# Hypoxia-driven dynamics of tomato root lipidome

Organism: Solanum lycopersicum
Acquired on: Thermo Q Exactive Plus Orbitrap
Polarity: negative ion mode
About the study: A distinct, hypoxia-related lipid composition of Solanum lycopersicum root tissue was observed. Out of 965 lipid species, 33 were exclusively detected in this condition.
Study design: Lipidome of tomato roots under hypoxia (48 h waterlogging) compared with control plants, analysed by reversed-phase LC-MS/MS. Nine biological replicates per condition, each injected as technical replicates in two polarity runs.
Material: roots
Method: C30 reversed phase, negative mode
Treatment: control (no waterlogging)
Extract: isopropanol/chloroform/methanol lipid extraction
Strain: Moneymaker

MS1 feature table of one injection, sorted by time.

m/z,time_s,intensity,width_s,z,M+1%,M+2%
300.0309,74,7.6e4,13,-,-,-
203.8438,74,7.5e4,6,-,-,-
174.8281,74,7.4e4,8,-,-,-
217.0810,74,7.3e4,6,-,-,-
157.8619,74,7.3e4,8,-,-,-
167.8362,74,7.2e4,6,-,-,-
180.8917,74,6.8e4,8,-,-,-
129.8781,74,6.5e4,6,-,-,-
137.8907,74,6.3e4,8,-,-,-
163.8964,75,3.9e5,10,-,-,-
170.8323,75,3.6e5,10,-,-,-
215.8680,75,2.5e5,8,-,-,-
217.8650,75,1.7e5,6,-,-,-
165.8934,75,1.2e5,10,-,-,-
173.8682,75,1.1e5,10,-,-,-
175.8653,75,6.7e4,13,-,-,-
322.7978,77,7.8e4,8,-,-,-
144.9162,77,6.2e4,17,-,-,-
131.9144,80,3.7e5,25,-,-,-
101.9400,82,2.4e5,15,-,-,-
421.2268,82,1.9e5,11,1,24,-
146.9374,82,7.1e4,12,-,-,-
100.9245,83,3.9e5,26,-,-,-
315.2541,83,8.2e4,6,-,-,-
146.9302,84,1.1e5,275,-,-,-
134.9205,84,1.0e5,28,-,-,-
148.9379,84,6.9e4,32,-,-,-
144.9166,84,6.3e4,10,-,-,-
190.9276,85,3.4e5,198,1,4,-
133.9223,85,3.6e5,29,-,-,-
350.0464,85,2.9e5,18,-,-,-
353.2004,85,1.9e5,6,1,17,-
286.0515,85,1.0e5,13,-,-,-
241.9134,85,8.7e4,14,-,-,-
115.9151,85,7.5e4,14,-,-,-
144.9779,85,7.0e4,29,-,-,-
258.0567,86,9.5e4,16,-,-,-
265.1360,86,7.1e4,10,-,-,-
117.9177,87,2.9e5,20,-,-,-
265.1627,87,8.3e4,9,-,-,-
297.1531,88,1.6e5,14,-,-,-
305.0487,88,1.1e5,19,-,-,-
117.9237,88,1.1e5,22,-,-,-
303.0479,88,7.7e4,17,-,-,-
351.0485,88,6.7e4,18,-,-,-
257.0487,89,4.3e5,11,1,9,-
117.9177,89,3.1e5,7,-,-,-
115.8788,89,7.1e4,12,-,-,-
160.9173,91,3.0e5,24,-,-,-
397.2267,91,1.0e5,6,-,-,-
112.9800,91,8.7e4,9,-,-,-
134.9205,92,1.1e5,4,-,-,-
115.9152,92,8.4e4,12,-,-,-
171.1017,94,1.1e5,18,-,-,-
325.1844,94,5.6e5,37,1,21,-
423.2756,94,1.1e5,7,-,-,-
225.8970,95,7.6e4,39,-,-,-
101.9400,96,3.0e5,13,-,-,-
144.9282,96,9.3e4,57,-,-,-
115.8788,96,8.7e4,14,-,-,-
249.1495,96,8.2e4,7,1,20,-
117.9177,97,3.8e5,4,-,-,-
114.9327,97,3.5e5,26,-,-,-
101.9323,97,3.1e5,67,-,-,-
316.0620,97,2.9e5,18,1,17,-
160.9344,97,9.2e4,32,-,-,-
144.9173,97,8.3e4,4,-,-,-
295.2278,97,8.2e4,17,-,-,-
176.9124,97,7.3e4,53,-,-,-
113.0238,97,7.3e4,12,-,-,-
144.8672,97,6.7e4,11,-,-,-
134.9205,97,1.0e5,4,-,-,-
562.3151,98,2.3e5,36,-,-,-
148.9379,98,8.3e4,10,-,-,-
147.9200,99,1.6e5,125,-,-,-
133.9223,100,5.1e5,31,-,-,-
117.9350,100,4.5e5,92,-,-,-
233.1544,100,3.9e5,22,1,22,-
101.9400,100,3.0e5,19,-,-,-
474.2626,100,2.4e5,25,1,28,-
271.0645,100,1.7e5,19,-,-,-
101.9227,100,1.6e5,71,-,-,-
102.9305,100,1.0e5,23,-,-,-
119.9230,100,9.3e4,283,-,-,-
112.9800,100,9.0e4,5,-,-,-
131.9144,101,5.2e5,22,-,-,-
100.9245,101,4.8e5,24,-,-,-
114.9327,101,3.8e5,33,-,-,-
146.9207,101,3.1e5,218,-,-,-
309.1743,101,2.5e5,13,1,15,-
206.9721,101,1.4e5,156,-,-,-
312.1723,102,1.3e5,15,-,-,-
144.9162,102,9.1e4,22,-,-,-
292.2036,103,1.3e5,20,-,-,-
144.9166,103,9.4e4,11,-,-,-
180.9726,104,1.5e5,161,-,-,-
112.9449,105,9.3e4,10,-,-,-
144.8655,105,8.8e4,26,-,-,-
112.9883,106,9.3e4,30,-,-,-
235.9258,106,3.1e5,115,-,-,-
291.1605,106,9.0e4,25,-,-,-
249.9781,107,7.1e4,24,-,-,-
193.9305,107,6.9e4,17,1,23,-
221.1543,108,3.5e5,21,1,13,-
178.9768,108,7.1e4,116,-,-,-
144.8672,108,6.6e4,2,-,-,-
130.9277,109,2.1e5,35,-,-,-
115.9591,109,7.8e4,15,-,-,-
148.9378,109,6.6e4,9,-,-,-
144.8652,110,7.3e4,4,-,-,-
100.9245,110,4.4e5,3,-,-,-
158.9899,111,8.5e4,70,-,-,-
146.9375,112,8.3e4,35,-,-,-
115.9151,112,7.3e4,9,-,-,-
112.9892,112,6.4e4,6,-,-,-
144.9162,112,8.1e4,20,-,-,-
112.9810,112,6.8e4,7,-,-,-
383.1866,115,1.5e5,14,-,-,-
113.0226,116,9.4e4,7,-,-,-
131.9143,116,3.3e5,2,-,-,-
100.9245,118,4.3e5,7,-,-,-
250.1447,118,1.8e5,24,-,-,-
133.9223,120,3.5e5,5,-,-,-
146.9223,120,2.3e5,363,-,-,-
100.9245,120,4.3e5,3,-,-,-
305.2157,120,4.2e5,41,1,23,4
115.9158,120,6.9e4,15,-,-,-
259.9007,120,6.4e4,18,-,-,-
148.9177,121,1.4e5,268,-,-,-
340.2034,121,6.8e4,41,-,-,-
131.9144,122,4.5e5,8,-,-,-
526.3150,123,1.7e5,31,-,-,-
146.9375,123,7.5e4,5,-,-,-
144.8657,126,8.2e4,19,-,-,-
115.8794,126,6.7e4,3,-,-,-
113.9249,126,4.9e5,2,-,-,-
438.2627,127,1.8e5,24,-,-,-
115.9152,127,7.2e4,21,-,-,-
477.2817,128,3.8e5,27,1,22,-
115.8784,128,6.4e4,3,-,-,-
131.9144,129,4.5e5,16,-,-,-
117.9177,129,3.3e5,6,-,-,-
190.9204,129,3.0e5,282,-,-,-
146.9374,129,8.4e4,8,-,-,-
113.9249,129,5.3e5,13,-,-,-
100.9245,129,4.2e5,10,-,-,-
101.9400,129,3.0e5,10,-,-,-
187.9259,129,1.4e5,283,-,-,-
194.9292,129,1.0e5,355,-,-,-
113.0228,129,8.7e4,4,-,-,-
129.9351,129,7.8e4,28,-,-,-
115.8789,130,7.6e4,6,-,-,-
117.9177,134,3.1e5,5,-,-,-
144.9169,134,7.7e4,18,-,-,-
115.9150,134,7.1e4,2,-,-,-
571.2889,135,2.8e5,20,1,26,9
115.9152,136,6.7e4,9,-,-,-
101.9400,137,3.0e5,11,-,-,-
100.9245,138,4.5e5,18,-,-,-
130.9277,138,1.7e5,23,-,-,-
146.9375,138,9.3e4,72,-,-,-
148.9379,139,8.5e4,59,-,-,-
144.9162,139,8.5e4,15,-,-,-
144.9282,139,8.2e4,9,-,-,-
117.9177,140,3.1e5,9,-,-,-
113.0230,140,8.6e4,7,-,-,-
144.9783,140,7.2e4,10,-,-,-
115.9595,140,7.0e4,10,-,-,-
112.9883,140,6.3e4,16,-,-,-
115.9154,142,7.5e4,13,-,-,-
115.8787,142,7.4e4,12,-,-,-
144.8656,142,7.3e4,12,-,-,-
144.9281,143,8.0e4,23,-,-,-
131.9144,144,4.1e5,22,-,-,-
114.9327,146,3.1e5,28,-,-,-
101.9227,146,1.2e5,6,-,-,-
129.9351,146,7.2e4,16,-,-,-
264.1606,147,7.2e4,19,1,25,-
319.2313,148,1.9e5,22,-,-,-
193.9305,148,6.9e4,11,-,-,-
339.1999,149,2.9e5,41,-,-,-
117.9177,150,2.7e5,3,-,-,-
115.9149,151,6.8e4,4,-,-,-
483.2729,151,1.3e5,24,-,-,-
337.2056,151,1.0e5,13,1,19,-
117.9177,152,3.0e5,8,-,-,-
101.9227,152,1.2e5,6,-,-,-
115.9592,152,6.6e4,4,-,-,-
100.9245,154,4.2e5,3,-,-,-
113.0228,154,9.1e4,7,-,-,-
344.0933,156,2.6e5,21,1,24,-
299.0956,156,9.9e4,21,-,-,-
585.3046,158,1.1e5,18,-,-,-
113.9249,158,5.0e5,21,-,-,-
100.9245,158,4.1e5,5,-,-,-
328.0984,158,1.0e5,21,-,-,-
112.9452,158,9.2e4,11,-,-,-
115.9152,158,7.1e4,12,-,-,-
144.8659,158,7.1e4,12,-,-,-
115.8789,158,6.8e4,12,-,-,-
